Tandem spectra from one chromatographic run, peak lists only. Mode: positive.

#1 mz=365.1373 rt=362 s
mz,intensity
109.1012,7
133.0694,7
155.0728,6
205.1991,8
222.1016,6
247.2429,6
249.1174,6
261.2430,6
349.2175,6
365.1351,100

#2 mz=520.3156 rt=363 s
mz,intensity
119.0876,15
133.0878,8
133.0971,8
161.1337,10
203.1807,100
204.1833,8
383.2443,15
443.2671,44
444.2663,10
520.3138,9

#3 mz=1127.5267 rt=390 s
mz,intensity
385.2880,7
827.4244,7
948.4757,7
1007.4878,9
1067.4950,13
1068.5227,7
1123.5345,11
1124.5629,7
1125.5474,22
1127.5270,100

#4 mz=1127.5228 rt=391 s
mz,intensity
827.4124,7
947.4609,8
1007.4918,12
1067.5077,10
1068.4878,9
1123.5502,9
1124.5236,7
1124.6029,14
1125.5502,15
1127.5276,100

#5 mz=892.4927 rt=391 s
mz,intensity
199.1466,44
335.2730,58
535.3425,39
595.3580,41
657.3560,59
717.3801,41
777.4028,41
835.4441,74
837.4218,61
892.4971,100

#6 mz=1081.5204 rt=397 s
mz,intensity
721.3917,13
841.4387,13
842.4422,9
901.4688,11
961.4702,9
1021.4900,19
1022.5042,9
1023.5123,7
1077.5717,7
1081.5195,100

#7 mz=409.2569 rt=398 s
mz,intensity
95.0858,6
115.0784,6
207.0691,6
207.1185,6
267.9685,8
271.2395,8
289.2117,13
349.2382,19
394.2906,8
409.2538,100

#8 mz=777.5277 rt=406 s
mz,intensity
121.0712,7
133.0850,11
291.2359,9
543.3240,6
755.4966,6
773.5833,8
774.4623,6
775.0054,7
775.5250,8
777.5373,100

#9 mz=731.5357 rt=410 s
mz,intensity
89.0598,15
133.0873,7
177.1135,11
255.2324,100
256.2331,19
311.2780,7
551.3522,8
611.3772,7
671.4034,7
731.5358,18

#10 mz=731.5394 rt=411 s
mz,intensity
89.0590,13
131.0842,7
133.0858,10
147.1156,9
255.2321,100
256.2356,26
311.2745,9
491.3350,7
611.3829,8
731.5350,17

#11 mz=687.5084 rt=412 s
mz,intensity
89.0617,6
133.0891,12
161.1190,4
255.2326,100
256.2358,17
257.2387,4
631.3902,4
669.4778,9
684.4798,4
687.5099,18

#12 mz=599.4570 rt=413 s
mz,intensity
177.1114,4
255.2321,100
256.2337,21
581.4274,14
582.4344,4
599.4568,7

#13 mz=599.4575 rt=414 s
mz,intensity
89.0602,6
133.0879,13
176.1516,3
255.2325,100
256.2368,31
417.3014,4
581.4230,11
582.4251,6
599.4542,8

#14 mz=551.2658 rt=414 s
mz,intensity
109.1021,10
124.0805,9
133.0893,9
235.2082,9
255.1973,8
255.2302,92
355.2510,7
407.2295,9
537.3859,9
551.2670,100

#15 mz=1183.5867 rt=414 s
mz,intensity
1004.5144,7
1063.5452,16
1064.5466,9
1122.5852,7
1123.5732,20
1124.5398,9
1179.6006,12
1180.6073,11
1181.6071,60
1183.5903,100

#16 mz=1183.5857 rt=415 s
mz,intensity
943.5009,9
1003.5432,7
1063.5358,12
1121.5916,8
1123.5708,20
1125.6099,7
1179.5781,17
1180.6028,10
1181.5988,56
1183.5903,100

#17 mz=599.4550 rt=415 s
mz,intensity
89.0587,9
135.1184,4
175.1469,4
255.2339,100
256.2371,20
535.8054,4
581.4240,10
582.4296,9
596.3625,7
599.4554,15

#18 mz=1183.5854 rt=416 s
mz,intensity
823.4600,9
1003.5187,8
1063.5461,13
1121.5902,10
1123.5679,22
1124.5781,10
1179.5989,15
1180.5879,15
1181.6102,51
1183.5933,100

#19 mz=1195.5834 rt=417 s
mz,intensity
835.4634,7
1015.5241,14
1017.5610,7
1075.5337,10
1135.5659,15
1136.5614,9
1137.5588,7
1191.6404,10
1193.6350,9
1195.5865,100

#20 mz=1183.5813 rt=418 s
mz,intensity
884.4807,6
1003.5253,13
1063.5565,11
1064.5488,9
1123.5714,22
1124.5688,7
1179.5938,12
1180.5997,9
1181.6108,39
1183.5869,100

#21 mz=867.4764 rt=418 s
mz,intensity
567.3618,15
687.4044,17
745.4173,17
747.4431,14
807.4607,39
863.4746,20
863.5268,19
864.4732,27
865.4898,67
867.4739,100

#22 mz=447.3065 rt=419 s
mz,intensity
81.0699,6
131.0945,6
149.0473,6
165.0681,6
165.0996,10
177.0920,11
199.1042,8
374.3266,6
398.0405,7
447.3068,100

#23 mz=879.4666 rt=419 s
mz,intensity
89.0597,11
133.0880,10
211.1476,7
579.3724,10
639.3516,9
699.3894,10
700.4075,10
759.4252,10
819.4545,8
879.4731,100

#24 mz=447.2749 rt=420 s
mz,intensity
91.0580,8
161.0567,7
165.0860,12
174.1050,6
229.0371,7
315.2662,8
430.2142,9
445.2508,7
445.3605,7
447.2719,100

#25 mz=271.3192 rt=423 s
mz,intensity
133.0997,59
138.9842,72
142.1308,83
173.0982,79
189.1156,93
203.8819,100

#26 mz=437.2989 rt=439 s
mz,intensity
98.9831,100
116.9966,21
151.1494,17
265.1957,22
317.2419,19
375.2859,39
377.2627,73
378.2670,18
435.3100,87
435.3719,18

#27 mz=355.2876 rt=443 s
mz,intensity
109.0994,9
131.0871,17
137.1368,8
147.0819,8
159.1160,8
307.1726,9
313.2926,12
330.1234,9
331.3013,100
332.3094,25

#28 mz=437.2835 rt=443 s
mz,intensity
98.9845,22
137.1397,6
165.1490,5
218.1946,6
259.2407,11
357.3072,6
377.2672,15
391.3287,6
435.3064,12
437.2881,100

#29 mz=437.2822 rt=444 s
mz,intensity
82.0754,4
98.9841,30
107.0848,3
160.0776,3
375.2943,5
377.2667,19
378.2707,9
435.2604,4
435.3098,10
437.2884,100

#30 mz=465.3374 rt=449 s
mz,intensity
149.1352,13
165.0952,68
166.0972,17
175.1366,17
177.1162,17
189.0929,13
323.1656,12
427.3586,100
428.3658,23
463.3046,23

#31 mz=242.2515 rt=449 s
mz,intensity
129.0925,20
242.2511,100

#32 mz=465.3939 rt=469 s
mz,intensity
115.1094,11
123.1178,21
177.1316,13
210.1189,13
338.0415,12
385.3453,13
405.2975,38
447.3898,11
463.3386,22
465.3940,100

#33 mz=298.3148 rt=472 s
mz,intensity
83.0893,6
98.1093,7
116.1043,7
131.0903,10
201.1683,8
239.2438,9
250.1756,9
256.2635,100
257.2650,23
267.1931,10

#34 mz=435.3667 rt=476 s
mz,intensity
98.9840,100
105.0679,6
177.1640,8
194.9946,8
201.1662,8
211.1476,6
218.0022,6
229.0110,7
267.1925,11
417.4041,7

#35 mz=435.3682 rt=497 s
mz,intensity
98.9847,100
116.9942,13
149.1336,3
159.1213,3
197.0094,5
213.0094,3
231.0125,4
247.0138,4
251.1890,3
433.2955,14

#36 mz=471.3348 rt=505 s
mz,intensity
211.0000,16
249.0704,56
263.2024,14
305.1326,53
306.1360,19
361.1964,100
362.1967,35
411.3576,18
417.2574,51
469.3865,16

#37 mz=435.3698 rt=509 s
mz,intensity
98.9843,100
116.9950,14
165.9845,4
213.0103,3
247.0175,5
267.1578,4
415.4008,3
432.2981,4
433.2983,13

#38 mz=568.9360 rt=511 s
mz,intensity
81.0320,50
87.0446,18
115.1116,95
117.0897,29
173.1547,100
175.1373,22
185.1356,17
214.1593,36
231.1952,42
233.1759,25

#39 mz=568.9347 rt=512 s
mz,intensity
81.0318,32
115.1116,95
117.0909,31
173.1535,100
175.1328,25
185.1349,48
214.1534,22
231.1952,55
233.1746,26
371.2373,23

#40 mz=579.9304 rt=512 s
mz,intensity
99.0838,34
115.1114,100
116.1143,18
117.0949,17
173.1516,75
185.1411,21
214.1568,55
232.1999,23
243.1770,31
571.4141,20

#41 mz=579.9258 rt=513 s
mz,intensity
81.0287,17
99.0813,17
115.1124,92
173.1527,100
175.1313,25
185.1404,30
243.1757,42
289.2353,19
330.2425,20
577.3948,18

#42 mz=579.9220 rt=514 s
mz,intensity
87.0458,23
115.1118,82
117.0926,67
173.1549,100
175.1305,27
212.1827,25
214.1491,48
272.1967,24
301.2184,35
579.9288,73

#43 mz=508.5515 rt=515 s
mz,intensity
111.1192,6
115.0757,7
117.0906,8
146.1094,7
158.1605,6
251.1774,5
327.2163,7
505.3460,8
506.3870,7
508.5477,100

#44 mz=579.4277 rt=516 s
mz,intensity
115.1117,100
173.1550,92
214.1605,33
233.1741,42
243.1707,85
272.2005,84
301.2174,50
487.3204,62
517.3806,34
577.4162,46

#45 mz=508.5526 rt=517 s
mz,intensity
111.1220,5
146.1165,6
175.1301,9
255.2337,5
257.2621,7
342.7000,6
391.3654,5
464.1714,5
506.3498,8
508.5480,100

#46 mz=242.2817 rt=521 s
mz,intensity
85.0991,4
86.1079,3
242.2841,100

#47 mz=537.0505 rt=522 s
mz,intensity
87.0452,17
117.0904,37
233.1788,16
281.2964,18
282.2775,100
283.2787,38
291.7194,11
299.3081,20
300.3041,20
417.3561,13

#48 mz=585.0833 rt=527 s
mz,intensity
86.0613,25
99.0885,15
115.1123,17
117.0908,100
174.1470,15
175.1326,35
233.1742,18
255.1606,13
345.3560,14
558.0172,15

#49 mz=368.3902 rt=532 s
mz,intensity
172.1721,10
200.1994,12
209.0785,7
285.2961,9
314.3026,7
324.3714,9
335.2526,6
366.3897,7
368.3911,100

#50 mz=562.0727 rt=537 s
mz,intensity
281.2972,12
282.2805,100
283.2846,9
299.3070,11
309.3298,6
310.3115,91
311.3131,15
327.3375,15
559.3842,8

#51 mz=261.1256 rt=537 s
mz,intensity
231.0303,10
258.7258,5
261.1252,100

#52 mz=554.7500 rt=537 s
mz,intensity
85.0658,15
87.0450,24
117.0914,100
146.1154,26
175.1332,91
186.1268,32
215.1489,37
291.2183,15
389.2545,18
553.2354,16

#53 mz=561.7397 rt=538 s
mz,intensity
281.2962,17
282.2791,100
283.2848,8
299.3033,12
309.3238,12
310.3110,100
311.3143,8
327.3354,11
447.2789,4
559.3730,11

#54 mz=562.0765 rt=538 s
mz,intensity
117.0921,5
281.2949,20
282.2798,100
283.2888,7
299.3061,22
309.3260,18
310.3111,99
311.3149,6
327.3391,18
559.3759,6

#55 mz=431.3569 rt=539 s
mz,intensity
98.9861,39
137.0626,9
153.0395,12
164.1157,12
165.0942,8
167.0726,100
168.0739,11
267.1720,9
429.2887,20
431.3542,66

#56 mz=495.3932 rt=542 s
mz,intensity
87.0488,8
98.9838,100
123.1163,8
267.1717,19
435.3574,10
449.3887,8
453.3314,9
475.3857,8
493.3864,8
493.5554,9

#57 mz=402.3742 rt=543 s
mz,intensity
132.0830,15
150.0632,7
150.0875,13
165.1570,6
199.0701,7
200.0793,6
355.1132,6
400.2082,7
400.3679,6
402.3755,100

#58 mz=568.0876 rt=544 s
mz,intensity
281.2971,13
282.2805,85
283.2822,24
299.3080,18
309.3279,17
310.3113,100
311.3127,19
327.3371,18
565.5680,60
566.5723,34

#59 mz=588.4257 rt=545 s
mz,intensity
175.1360,100
214.1501,54
215.1362,50
233.1828,52
267.1747,34
273.0923,43
308.9531,34
310.3044,38
419.1231,37
585.4745,40

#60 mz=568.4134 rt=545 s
mz,intensity
281.2978,15
282.2798,83
283.2830,24
299.3071,18
309.3287,12
310.3118,100
311.3144,18
327.3370,23
565.5657,72
566.5691,33

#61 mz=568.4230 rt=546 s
mz,intensity
281.2978,14
282.2792,100
283.2832,17
299.3057,17
309.3272,14
310.3105,96
311.3138,29
327.3388,16
565.5694,76
566.5677,37

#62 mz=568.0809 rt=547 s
mz,intensity
281.2950,18
282.2806,100
283.2845,18
299.3069,19
309.3275,15
310.3104,91
311.3128,22
327.3365,19
565.5692,71
566.5688,36

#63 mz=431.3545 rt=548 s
mz,intensity
98.9838,66
116.9945,10
165.0536,10
165.0900,27
167.0699,32
205.1209,10
221.1207,11
429.2813,20
429.3696,37
431.3548,100

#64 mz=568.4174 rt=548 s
mz,intensity
175.1347,22
281.2940,17
282.2797,100
283.2857,30
309.3279,21
310.3120,78
311.3130,21
327.3372,25
565.5682,71
566.5693,30

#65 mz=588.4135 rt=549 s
mz,intensity
115.0749,88
117.0906,88
267.1771,68
291.2392,75
292.1187,73
313.1981,92
573.2267,67
585.4224,100
586.0496,73
586.4228,98

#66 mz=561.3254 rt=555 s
mz,intensity
87.0445,6
121.0135,5
124.0904,5
254.1428,5
282.2788,100
309.3314,9
310.3106,48
323.2648,6
504.0001,6
559.3854,44

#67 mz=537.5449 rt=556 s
mz,intensity
137.1311,8
198.9012,7
281.2936,12
282.2809,100
283.2817,29
299.3052,7
307.1139,7
416.3625,7
435.2118,8
535.5643,12

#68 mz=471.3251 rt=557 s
mz,intensity
175.0911,8
176.1536,11
201.0914,7
381.2547,5
450.4424,5
468.3753,6
468.8470,5
469.1395,9
469.2959,5
471.3311,100

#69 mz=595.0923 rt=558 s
mz,intensity
81.0327,16
117.0942,30
175.1320,49
233.1767,43
236.2354,18
244.1704,15
264.2646,27
310.3130,22
576.5725,100
577.5715,24

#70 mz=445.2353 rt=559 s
mz,intensity
165.0905,12
183.0667,9
268.8577,11
304.9900,7
399.2430,18
400.2410,7
443.2570,7
443.3016,11
443.3395,32
445.2410,100

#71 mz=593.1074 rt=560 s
mz,intensity
117.0901,100
175.1337,99
233.1736,24
244.1682,20
254.2499,25
264.2688,74
292.3051,22
310.3138,37
576.5767,65
577.5770,54

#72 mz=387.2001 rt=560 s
mz,intensity
133.1055,11
215.1265,11
222.1120,8
270.7186,9
339.2182,10
341.1881,14
342.1977,11
385.2527,42
385.2898,10
387.1997,100

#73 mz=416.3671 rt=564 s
mz,intensity
80.9495,11
138.0625,9
150.0406,9
151.0764,85
151.1028,11
152.0910,9
161.0903,10
191.1083,15
205.1214,12
416.3650,100

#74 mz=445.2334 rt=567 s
mz,intensity
109.0954,16
165.0961,18
167.1479,18
177.1115,20
263.1935,18
341.1916,20
399.2284,28
404.3606,20
443.2220,19
443.3327,100

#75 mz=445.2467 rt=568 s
mz,intensity
88.0480,11
140.0464,10
149.1090,23
165.0944,10
193.1383,9
223.0694,9
341.1986,9
399.2376,27
443.3321,42
445.2418,100

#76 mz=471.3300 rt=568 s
mz,intensity
176.1427,6
195.0978,6
242.2768,7
345.1691,6
363.1724,6
424.3426,6
468.3425,17
469.2811,10
469.3557,6
471.3286,100

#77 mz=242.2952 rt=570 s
mz,intensity
85.0986,100
130.0646,41
202.1057,41

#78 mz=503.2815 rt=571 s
mz,intensity
160.0981,8
220.1718,9
228.2376,8
260.0572,8
263.1868,8
287.1962,8
354.2207,10
457.2777,30
501.3640,11
503.2839,100

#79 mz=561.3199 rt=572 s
mz,intensity
124.0853,17
282.2789,27
310.3126,33
331.9615,12
412.3935,9
515.3138,9
516.3382,9
559.3903,100
559.5168,17
561.3251,79

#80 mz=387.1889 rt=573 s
mz,intensity
140.0425,16
177.1134,22
283.1508,23
328.9976,23
341.1870,57
342.1586,19
342.2031,21
371.2220,17
385.2547,100
385.3002,42

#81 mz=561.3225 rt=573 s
mz,intensity
124.0913,10
137.0694,11
282.2811,15
310.3137,17
399.2339,8
547.4286,9
558.3519,8
559.3817,100
559.5229,30
561.3254,84

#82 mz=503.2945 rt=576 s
mz,intensity
106.0686,46
145.1087,49
359.2103,54
399.2521,66
457.2794,95
459.1912,80
498.8467,39
501.2784,63
501.3336,100
501.3680,59

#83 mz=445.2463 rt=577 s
mz,intensity
87.0431,7
125.0255,5
165.0949,8
206.8713,6
341.1852,5
359.0384,6
385.2580,7
399.2300,18
443.3366,57
445.2411,100

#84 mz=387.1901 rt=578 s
mz,intensity
183.0645,36
205.1937,30
268.1118,36
281.2531,24
283.2498,28
305.1805,18
341.1889,36
385.1750,47
385.2564,100

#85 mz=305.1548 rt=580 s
mz,intensity
134.0987,6
147.1138,7
193.0523,9
247.2431,4
303.1348,10
305.1570,100

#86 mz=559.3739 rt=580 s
mz,intensity
87.0431,27
203.1304,8
264.1683,8
299.0485,9
393.2316,8
515.3156,21
556.3673,12
556.4206,10
556.5915,8
559.3770,100

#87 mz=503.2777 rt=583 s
mz,intensity
122.0721,10
145.0847,7
201.0959,8
233.1723,9
239.1553,7
239.2379,7
399.2372,12
457.2744,18
484.8265,7
503.2822,100

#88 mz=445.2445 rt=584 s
mz,intensity
97.0658,23
133.0939,27
299.1614,15
341.2045,17
359.0153,20
399.2355,20
400.2518,18
429.1055,17
443.0211,15
443.3267,100

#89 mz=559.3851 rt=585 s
mz,intensity
119.0825,8
124.0814,12
203.1293,13
206.1430,9
319.2273,9
457.1976,12
457.2760,9
505.2822,12
556.3691,9
559.3781,100

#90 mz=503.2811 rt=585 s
mz,intensity
87.0438,11
207.0898,8
315.9382,8
415.2489,7
436.4415,6
443.3500,10
457.2935,6
457.3168,9
487.7166,7
503.2802,100

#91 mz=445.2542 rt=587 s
mz,intensity
82.9465,30
165.0904,14
190.1003,17
341.1942,14
371.1515,17
399.2414,24
442.8692,23
443.1801,12
443.3047,34
443.3404,100

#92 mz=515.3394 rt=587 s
mz,intensity
159.9471,43
168.9222,79
284.2726,31
308.1930,33
372.1111,29
415.7970,32
489.8177,100
512.4927,37
513.2271,29
513.4866,47

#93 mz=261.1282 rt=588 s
mz,intensity
192.8668,65
197.0302,100

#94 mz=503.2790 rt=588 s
mz,intensity
101.0720,7
305.0840,7
378.3685,6
404.2526,9
455.3132,5
457.2803,23
458.2607,5
501.3493,7
501.3975,19
503.2835,100

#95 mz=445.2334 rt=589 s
mz,intensity
165.0913,18
218.0578,28
306.2377,26
355.9661,19
399.2335,52
399.3533,28
400.2373,17
440.9579,28
443.2278,35
443.3294,100

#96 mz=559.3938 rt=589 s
mz,intensity
95.0865,39
124.0886,59
183.0629,38
309.2769,46
512.3371,49
515.2999,78
516.3378,72
556.3774,100
557.3577,68
557.3999,49

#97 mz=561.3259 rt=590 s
mz,intensity
161.1412,7
190.1287,6
215.2079,6
282.2831,20
414.2881,11
515.3235,9
517.3347,5
559.3819,100
559.5253,14
561.3269,91

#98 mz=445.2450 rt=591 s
mz,intensity
90.9765,9
107.9642,11
280.8318,8
295.1904,7
425.9738,11
442.9822,7
443.2968,36
443.3374,50
443.4698,10
445.2386,100

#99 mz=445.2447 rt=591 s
mz,intensity
117.0938,9
137.1312,9
368.2127,9
391.2589,7
393.7604,10
399.2304,10
399.2539,7
427.3596,9
443.3394,22
445.2387,100

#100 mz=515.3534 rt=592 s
mz,intensity
91.0644,6
288.8378,4
367.7885,3
445.1523,3
470.3648,5
473.2793,3
512.3961,8
512.4931,6
513.3791,3
515.3573,100

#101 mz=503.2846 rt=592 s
mz,intensity
181.9492,3
200.1282,3
411.2798,3
457.2848,13
501.3336,5
503.2844,100

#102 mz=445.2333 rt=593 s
mz,intensity
107.9635,5
133.9807,6
184.1430,4
331.1062,5
382.7697,4
399.2382,12
443.1795,4
443.2668,13
443.3239,18
445.2396,100

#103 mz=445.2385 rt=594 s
mz,intensity
116.9928,7
175.1113,7
201.0919,7
225.0365,6
291.1971,6
357.1867,7
399.2472,7
443.2741,11
443.3281,20
445.2412,100

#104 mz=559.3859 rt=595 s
mz,intensity
87.0433,49
163.0328,45
183.0611,42
457.4324,45
491.0258,42
515.3175,91
556.3796,76
556.4254,75
556.5294,100
557.5309,45

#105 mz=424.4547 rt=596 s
mz,intensity
117.0899,5
200.1879,6
227.1952,6
228.2039,5
256.2403,5
269.2516,5
346.2502,6
379.3031,7
422.3322,7
424.4532,100

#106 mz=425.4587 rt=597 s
mz,intensity
90.9769,17
158.1276,15
200.1988,30
205.1592,20
347.0058,15
379.2976,17
410.2791,15
423.2726,15
423.3922,17
425.4555,100

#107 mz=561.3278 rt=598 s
mz,intensity
149.1359,6
194.1193,6
241.1060,6
390.1391,7
457.2790,12
558.2288,6
558.3981,7
559.3808,72
559.4421,8
561.3221,100

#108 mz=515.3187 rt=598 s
mz,intensity
221.1427,53
311.1468,57
411.2779,47
469.3507,62
497.1666,77
512.4065,57
512.5042,49
512.9788,66
513.3772,100
513.4252,53

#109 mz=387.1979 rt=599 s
mz,intensity
80.9466,5
144.0930,6
163.1477,5
194.0787,7
342.1930,4
351.1052,5
385.2565,48
387.1997,100

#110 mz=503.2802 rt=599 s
mz,intensity
87.0447,6
133.0864,6
167.1035,6
222.9914,5
241.1080,6
324.3306,5
443.2989,7
457.2729,8
501.3350,9
503.2839,100

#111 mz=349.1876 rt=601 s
mz,intensity
154.1476,12
222.1013,12
227.2008,12
347.1699,14
349.1860,100

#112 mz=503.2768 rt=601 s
mz,intensity
134.0681,33
162.1061,31
165.9299,26
206.8741,28
457.2866,42
458.2877,28
462.0267,28
464.9845,31
501.3358,100
501.4012,31

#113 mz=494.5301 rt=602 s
mz,intensity
90.9773,9
98.9844,30
162.0461,10
196.1261,9
249.1118,10
291.8090,9
381.7990,9
438.2234,10
451.3575,11
494.5357,100

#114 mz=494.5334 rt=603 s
mz,intensity
90.9781,14
267.1723,8
375.6790,8
401.2411,8
435.2454,10
489.8190,8
491.5018,8
491.8066,7
492.5197,10
494.5326,100

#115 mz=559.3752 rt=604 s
mz,intensity
87.0421,22
203.1275,15
226.1508,7
284.2471,8
323.2774,8
514.9540,8
536.3575,7
556.3874,9
557.3734,10
559.3774,100

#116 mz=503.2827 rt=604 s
mz,intensity
165.9301,4
241.1065,5
271.2123,4
297.0699,6
399.2309,6
400.2409,5
457.2773,12
458.3008,5
500.6714,5
503.2835,100

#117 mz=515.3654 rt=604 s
mz,intensity
221.0680,78
249.0350,74
300.2865,57
348.1519,48
373.0656,50
422.3914,50
469.2692,50
471.3091,59
479.3284,100
512.1246,50

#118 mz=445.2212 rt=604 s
mz,intensity
87.0472,44
148.9576,21
149.1295,28
161.0887,20
210.0872,14
353.2344,12
388.1760,20
399.2426,26
443.2991,100
443.3403,28

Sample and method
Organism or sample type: Homo sapiens
Acquired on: maXis
Study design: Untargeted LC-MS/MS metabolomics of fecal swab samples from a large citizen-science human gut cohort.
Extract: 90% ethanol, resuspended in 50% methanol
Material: feces
Clinical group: healthy
Project: AmericanGut3K dataset
Tags: Fecal
Repository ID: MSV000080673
